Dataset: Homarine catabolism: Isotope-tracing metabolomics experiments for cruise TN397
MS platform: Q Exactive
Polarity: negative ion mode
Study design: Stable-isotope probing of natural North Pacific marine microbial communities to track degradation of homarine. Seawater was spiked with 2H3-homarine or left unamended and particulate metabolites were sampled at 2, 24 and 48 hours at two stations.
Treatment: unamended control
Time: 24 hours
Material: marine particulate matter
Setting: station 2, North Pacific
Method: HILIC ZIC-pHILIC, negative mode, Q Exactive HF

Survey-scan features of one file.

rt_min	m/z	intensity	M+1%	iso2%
1.04	81.0447	5.9e5	-	-
1.04	215.0740	1.5e5	-	-
1.04	93.0196	9.3e4	-	-
1.04	169.0514	8.1e4	-	-
1.04	80.0107	6.1e4	-	-
1.04	172.0705	5.2e4	-	-
1.05	157.0151	4.4e5	-	-
1.05	214.0801	1.0e5	-	-
1.05	68.0242	1.0e5	-	-
1.05	473.2832	5.5e4	-	-
1.05	228.0698	5.0e4	-	-
1.07	213.0896	1.0e5	-	-
1.07	193.0728	5.4e4	-	-
1.07	139.0617	5.1e4	-	-
1.07	131.0434	5.1e4	-	-
1.08	96.9687	5.0e5	-	-
1.08	155.0355	8.4e4	-	-
1.10	61.0027	1.4e5	-	-
1.10	214.0817	1.2e5	-	-
1.11	256.2366	1.6e5	-	-
1.11	151.0505	6.4e4	-	-
1.11	147.0556	5.7e4	-	-
1.11	227.1049	5.3e4	-	-
1.11	200.0574	4.8e4	-	-
1.14	117.0195	9.4e4	-	-
1.14	80.0243	8.3e4	-	-
1.14	164.0652	4.9e4	-	-
1.14	61.0100	4.8e4	-	-
1.17	76.9869	3.6e5	-	-
1.17	179.0570	6.3e4	-	-
1.19	116.0343	5.6e4	-	-
1.19	85.0032	5.0e4	-	-
1.22	211.0736	7.5e4	-	-
1.22	96.0444	6.2e4	-	-
1.22	125.0711	5.1e4	-	-
1.24	401.0279	5.8e4	-	-
1.24	426.9683	5.7e4	-	-
1.25	265.1482	6.2e4	-	-
1.27	351.0453	1.6e5	-	-
1.27	379.0769	9.9e4	-	-
1.27	365.0609	7.1e4	-	-
1.28	84.0192	2.0e5	-	-
1.28	140.0457	1.2e5	-	-
1.28	112.0506	1.1e5	-	-
1.28	94.0036	9.5e4	-	-
1.28	119.0354	7.8e4	-	-
1.28	166.0617	7.3e4	-	-
1.28	205.0730	7.0e4	-	-
1.28	123.0303	6.7e4	-	-
1.28	126.0300	6.6e4	-	-
1.28	417.0234	4.7e4	-	-
1.30	273.1865	5.3e5	21	-
1.30	227.2017	5.2e5	13	-
1.30	251.2019	3.1e5	-	-
1.30	275.2020	2.6e5	22	-
1.30	301.0485	1.5e5	-	-
1.30	337.0158	7.8e4	-	-
1.30	108.0444	5.8e4	-	-
1.30	187.0733	5.6e4	-	-
1.31	225.1860	4.1e5	-	-
1.31	317.2127	2.1e5	19	-
1.31	315.0642	1.9e5	-	-
1.31	249.1861	1.1e5	-	-
1.31	213.1859	8.4e4	-	-
1.31	269.2125	6.1e4	-	-
1.31	353.0105	5.8e4	-	-
1.31	248.7668	5.6e4	-	-
1.31	211.9121	4.9e4	-	-
1.33	168.9887	8.5e4	-	-
1.33	267.1970	5.3e4	-	-
1.33	146.0545	5.2e4	-	-
1.34	289.1814	4.0e5	-	-
1.34	223.1703	1.3e5	-	-
1.34	239.1290	1.1e5	-	-
1.34	287.0329	8.4e4	-	-
1.34	309.1712	8.4e4	-	-
1.34	241.1447	8.4e4	-	-
1.34	212.9791	6.2e4	-	-
1.34	473.2833	5.1e4	-	-
1.36	291.1970	2.8e5	20	-
1.36	359.2234	2.0e5	33	-
1.36	221.1546	1.7e5	-	-
1.36	237.0357	1.5e5	-	-
1.36	213.0891	9.0e4	-	-
1.36	343.2283	8.6e4	-	-
1.36	226.1894	6.4e4	-	-
1.36	375.2184	6.2e4	-	-
1.37	293.1763	4.4e5	26	-
1.37	305.1764	1.3e5	-	-
1.37	273.0030	1.2e5	-	-
1.37	215.1651	8.8e4	-	-
1.37	252.2053	7.8e4	-	-
1.37	239.1131	5.1e4	-	-
1.39	185.1543	1.9e5	-	-
1.39	337.2391	1.1e5	-	-
1.39	263.1658	9.9e4	-	-
1.39	323.2234	8.9e4	-	-
1.39	197.1544	8.7e4	-	-
1.39	313.1816	8.0e4	-	-
1.39	195.1387	7.7e4	-	-
1.39	355.2496	5.0e4	-	-
1.39	331.1922	4.6e4	-	-
1.40	179.0708	1.0e5	-	-
1.40	307.1920	9.2e4	-	-
1.40	61.0270	9.0e4	-	-
1.40	353.2338	6.7e4	-	-
1.40	243.1966	6.5e4	-	-
1.40	203.0133	5.9e4	-	-
1.42	162.9817	5.4e5	-	-
1.42	333.2078	1.8e5	30	-
1.42	118.9916	1.8e5	-	-
1.42	401.0885	8.6e4	-	-
1.42	309.2077	6.2e4	-	-
1.42	207.0660	5.5e4	-	-
1.42	329.1765	4.9e4	-	-
1.44	377.2340	2.3e5	28	-
1.44	187.1335	8.3e4	-	-
1.44	253.1450	6.9e4	-	-
1.44	213.1495	6.1e4	-	-
1.44	335.2236	5.2e4	-	-
1.45	61.0367	8.7e4	-	-
1.45	299.1656	5.3e4	-	-
1.47	173.1178	2.3e5	-	-
1.47	143.0355	7.4e4	-	-
1.47	151.0506	6.3e4	-	-
1.47	311.1868	6.2e4	-	-
1.47	116.0343	6.1e4	-	-
1.47	79.9562	5.4e4	-	-
1.48	167.1073	1.1e5	-	-
1.48	229.1811	5.7e4	-	-
1.50	313.1452	1.3e5	-	-
1.50	199.0432	1.2e5	-	-
1.50	288.9981	9.8e4	-	-
1.50	199.1337	8.4e4	-	-
1.50	349.2026	7.2e4	-	-
1.50	221.0820	5.7e4	-	-
1.51	213.0894	8.8e4	-	-
1.51	149.0826	6.4e4	-	-
1.53	177.0916	2.8e5	-	-
1.53	225.0075	1.8e5	-	-
1.53	351.2183	1.5e5	-	-
1.53	96.0445	5.4e4	-	-
1.53	155.1071	5.3e4	-	-
1.53	176.0573	4.8e4	-	-
1.54	319.1404	3.3e5	13	-
1.54	208.9900	9.9e4	-	-
1.56	159.1020	1.0e5	-	-
1.56	173.0225	7.3e4	-	-
1.56	99.0553	5.7e4	-	-
1.56	93.0276	4.9e4	-	-
1.56	154.0616	4.7e4	-	-
1.57	91.0389	5.9e4	-	-
1.59	277.1561	1.3e5	-	-
1.59	179.0345	1.3e5	-	-
1.60	61.0174	4.9e5	-	-
1.60	61.0268	8.0e4	-	-
1.60	163.0758	6.7e4	-	-
1.60	185.1179	6.5e4	-	-
1.62	243.1717	2.6e5	-	-
1.62	159.0068	1.0e5	-	-
1.62	141.0912	8.7e4	-	-
1.62	375.1669	8.5e4	-	-
1.62	336.3278	7.8e4	-	-
1.62	193.0138	4.7e4	-	-
1.64	214.9686	3.0e5	-	-
1.64	165.0188	1.3e5	-	-
1.64	216.9655	8.4e4	-	-
1.65	227.1051	6.5e4	-	-
1.65	66.0166	4.8e4	-	-
1.67	201.1493	1.2e5	-	-
1.67	215.0096	4.9e4	-	-
1.68	129.0912	4.5e5	-	-
1.68	197.0816	1.9e5	-	-
1.68	225.0075	1.1e5	-	-
1.68	151.0393	8.7e4	-	-
1.68	263.1405	7.1e4	-	-
1.68	157.0104	6.5e4	-	-
1.68	473.2835	4.8e4	-	-
1.70	61.0022	1.7e5	-	-
1.70	323.1869	6.3e4	-	-
1.71	171.1021	2.1e5	-	-
1.71	145.0863	1.5e5	-	-
1.71	119.0491	5.0e4	-	-
1.73	261.1281	1.2e5	-	-
1.73	61.0268	8.4e4	-	-
1.73	146.0545	6.5e4	-	-
1.73	173.1178	5.3e4	-	-
1.73	137.0711	4.8e4	-	-
1.73	147.0839	4.7e4	-	-
1.73	157.0114	4.7e4	-	-
1.74	207.0119	5.4e5	11	-
1.74	119.0354	6.3e4	-	-
1.74	213.9637	6.0e4	-	-
1.76	82.0287	6.0e5	-	-
1.76	76.9869	6.0e5	-	-
1.76	61.0174	4.9e5	-	-
1.76	112.9846	1.5e5	-	-
1.76	213.0892	1.3e5	-	-
1.76	80.0243	7.4e4	-	-
1.77	227.0925	8.6e4	-	-
1.77	108.0324	4.9e4	-	-
1.79	229.1558	2.6e5	-	-
1.79	300.1822	1.7e5	-	-
1.79	179.0344	9.0e4	-	-
1.80	300.1930	7.7e4	-	-
1.80	80.0107	6.5e4	-	-
1.82	228.1606	1.3e5	-	-
1.83	61.0358	1.1e5	-	-
1.83	68.0243	8.5e4	-	-
1.83	239.1401	7.6e4	-	-
1.83	160.0837	7.0e4	-	-
1.83	107.0491	5.5e4	-	-
1.85	255.0878	3.1e5	-	-
1.85	224.9850	2.5e5	-	-
1.85	214.0810	1.0e5	-	-
1.85	96.0193	5.9e4	-	-
1.85	230.1047	5.2e4	-	-
1.85	169.0866	4.7e4	-	-
1.86	61.0166	5.0e5	-	-
1.86	154.0867	1.4e5	-	-
1.86	199.0068	7.2e4	-	-
1.86	248.7666	4.9e4	-	-
1.88	90.0087	4.6e5	-	-
1.88	93.0083	3.5e5	-	-
1.88	76.9869	3.3e5	-	-
1.88	129.0548	2.6e5	-	-
1.88	89.0134	2.5e5	-	-
1.88	137.0236	2.1e5	-	-
1.88	160.0622	1.3e5	-	-
1.88	117.0193	7.9e4	-	-
1.88	112.0394	7.4e4	-	-
1.88	96.0444	7.0e4	-	-
1.89	164.0460	9.0e4	-	-
1.89	121.0591	9.0e4	-	-
1.89	237.0894	6.0e4	-	-
1.89	178.0616	6.0e4	-	-
1.89	211.0975	5.5e4	-	-
1.89	159.0305	5.2e4	-	-
1.89	178.0729	4.9e4	-	-
1.91	93.0335	5.1e5	-	-
1.91	183.1022	1.0e5	-	-
1.91	247.1123	6.0e4	-	-
1.91	187.0978	5.1e4	-	-
1.92	163.0395	2.3e5	-	-
1.92	305.1247	9.7e4	-	-
1.94	165.0187	1.0e5	-	-
1.94	159.1020	5.5e4	-	-
1.94	311.1694	4.9e4	-	-
1.95	171.0116	3.5e5	-	-
1.95	138.0189	1.5e5	-	-
1.95	241.0725	5.5e4	-	-
1.97	98.9547	3.5e5	-	-
1.97	61.0367	9.7e4	-	-
1.97	61.0047	8.6e4	-	-
1.97	215.1401	6.1e4	-	-
1.98	66.0085	5.9e5	-	-
1.98	111.0554	5.4e5	-	-
1.98	65.9974	3.1e5	-	-
1.98	161.0826	2.0e5	-	-
1.98	190.0730	1.8e5	-	-
1.98	148.0621	1.5e5	-	-
1.98	135.0303	1.2e5	-	-
1.98	117.0198	1.1e5	-	-
1.98	94.0400	1.1e5	-	-
1.98	219.0523	1.0e5	-	-
1.98	155.0355	9.3e4	-	-
1.98	134.0589	9.3e4	-	-
1.98	117.0448	8.9e4	-	-
1.98	146.0464	7.4e4	-	-
1.98	243.1000	6.5e4	-	-
1.98	176.0825	6.4e4	-	-
1.98	187.0733	6.2e4	-	-
1.98	139.0029	5.7e4	-	-
1.98	154.0614	5.4e4	-	-
1.98	193.0728	5.1e4	-	-
1.98	143.0355	5.0e4	-	-
1.98	131.0435	5.0e4	-	-
1.98	164.0571	4.9e4	-	-
2.00	84.0192	1.8e5	-	-
2.00	112.0507	1.5e5	-	-
2.00	80.0243	7.8e4	-	-
2.00	126.0300	7.1e4	-	-
2.00	222.9699	4.7e4	-	-
2.01	131.0705	3.5e5	-	-
2.01	61.0024	2.5e5	-	-
2.01	61.0273	9.6e4	-	-
2.01	473.2833	5.7e4	-	-
2.03	213.0434	4.9e4	-	-
2.04	196.0282	7.2e4	-	-
2.04	99.0077	5.9e4	-	-
2.06	135.0443	5.9e5	-	-
2.06	214.1447	9.4e4	-	-
2.06	157.0863	9.0e4	-	-
2.06	336.3278	8.2e4	-	-
2.06	141.0186	7.8e4	-	-
2.06	196.0625	7.8e4	-	-
2.06	146.0545	5.9e4	-	-
2.06	61.0086	4.9e4	-	-
2.07	136.0507	5.7e5	-	-
2.07	173.1178	1.4e5	-	-
2.07	245.1032	1.3e5	-	-
2.07	143.0705	1.1e5	-	-
2.07	115.0503	8.9e4	-	-
2.07	119.0353	7.9e4	-	-
2.07	96.0192	7.2e4	-	-
2.07	117.0911	5.9e4	-	-
2.09	167.0344	4.8e4	-	-
2.11	61.0360	1.1e5	-	-
2.11	114.9353	1.0e5	-	-
2.11	105.0546	7.9e4	-	-
2.11	78.9178	6.6e4	-	-
2.11	143.0355	6.3e4	-	-
2.11	109.0649	5.5e4	-	-
2.12	76.9869	5.2e5	-	-
2.12	293.1512	1.1e5	-	-
2.12	208.1101	8.8e4	-	-
2.12	227.1400	7.3e4	-	-
2.12	125.0711	5.9e4	-	-
2.14	193.1078	1.7e5	-	-
2.14	85.0396	9.2e4	-	-
2.14	80.0107	6.2e4	-	-
2.15	115.0390	1.8e5	-	-
2.18	61.0175	4.0e5	-	-
2.18	162.9022	1.2e5	-	-
2.18	175.0019	8.5e4	-	-
2.18	164.8993	8.0e4	-	-
2.18	169.0864	6.7e4	-	-
2.18	248.7663	6.3e4	-	-
2.21	235.1090	1.1e5	-	-
2.21	283.1191	8.1e4	-	-
2.21	238.1279	6.8e4	-	-
2.21	261.1347	5.3e4	-	-
2.23	74.9896	2.8e5	-	-
2.23	93.0003	2.6e5	-	-
2.23	92.0206	1.8e5	-	-
2.23	93.0178	1.4e5	-	-
2.24	122.0350	4.9e5	-	-
2.24	201.0771	1.2e5	-	-
2.24	131.0705	6.2e4	-	-
2.24	131.0435	5.8e4	-	-
2.24	176.0937	5.0e4	-	-
2.26	199.0610	1.6e5	-	-
2.26	272.1619	5.8e4	-	-
2.26	108.0444	5.8e4	-	-
2.26	93.0276	5.4e4	-	-
2.26	93.0195	5.3e4	-	-
2.26	141.0549	5.1e4	-	-
2.27	265.1296	5.2e5	-	-
2.27	201.1242	4.9e5	-	-
2.27	187.0610	3.0e5	-	-
2.27	231.1351	2.7e5	-	-
2.27	208.1103	2.7e5	20	-
2.27	173.0452	2.5e5	-	-
2.27	314.0847	1.2e5	-	-
2.27	159.1020	1.1e5	-	-
2.27	156.9958	8.1e4	-	-
2.27	265.1207	7.8e4	-	-
2.27	128.0833	7.7e4	-	-
2.27	221.0930	7.2e4	-	-
2.27	302.1727	6.8e4	-	-
2.27	185.0457	4.9e4	-	-
2.27	187.0978	4.9e4	-	-
2.29	187.1084	2.7e5	-	-
2.29	111.0078	2.4e5	-	-
2.29	129.0548	2.3e5	-	-
2.29	117.0547	2.0e5	-	-
2.29	221.0679	1.8e5	-	-
2.29	99.0440	1.2e5	-	-
2.29	219.0808	1.1e5	-	-
2.29	113.0234	8.5e4	-	-
2.29	204.1242	7.4e4	-	-
2.29	187.0734	5.9e4	-	-
2.29	126.0299	5.0e4	-	-
2.29	111.0441	4.8e4	-	-
2.30	357.0622	4.4e5	-	-
2.30	182.0124	3.7e5	-	-
2.30	186.1130	1.9e5	-	-
2.30	258.1462	1.2e5	-	-
2.30	99.0077	1.1e5	-	-
2.30	217.1193	9.3e4	-	-
2.30	251.1042	6.4e4	-	-
2.32	289.0933	1.7e5	-	-
2.32	119.0162	1.4e5	-	-
2.32	227.1053	6.0e4	-	-
2.33	179.0570	1.6e5	-	-
2.33	193.0728	8.4e4	-	-
2.33	152.0822	6.2e4	-	-
2.35	90.9702	6.9e4	-	-
2.36	117.0197	9.3e4	-	-
2.38	61.0174	5.7e5	-	-
2.38	121.0286	3.0e5	-	-
2.38	61.0359	8.1e4	-	-
2.38	248.7664	7.2e4	-	-
2.38	213.0736	6.6e4	-	-
2.38	199.1699	5.7e4	-	-
2.41	152.9855	5.0e4	-	-
2.42	61.0032	1.1e5	-	-
2.42	117.0195	8.6e4	-	-
2.42	230.1047	5.9e4	-	-
2.44	81.0447	5.5e5	-	-
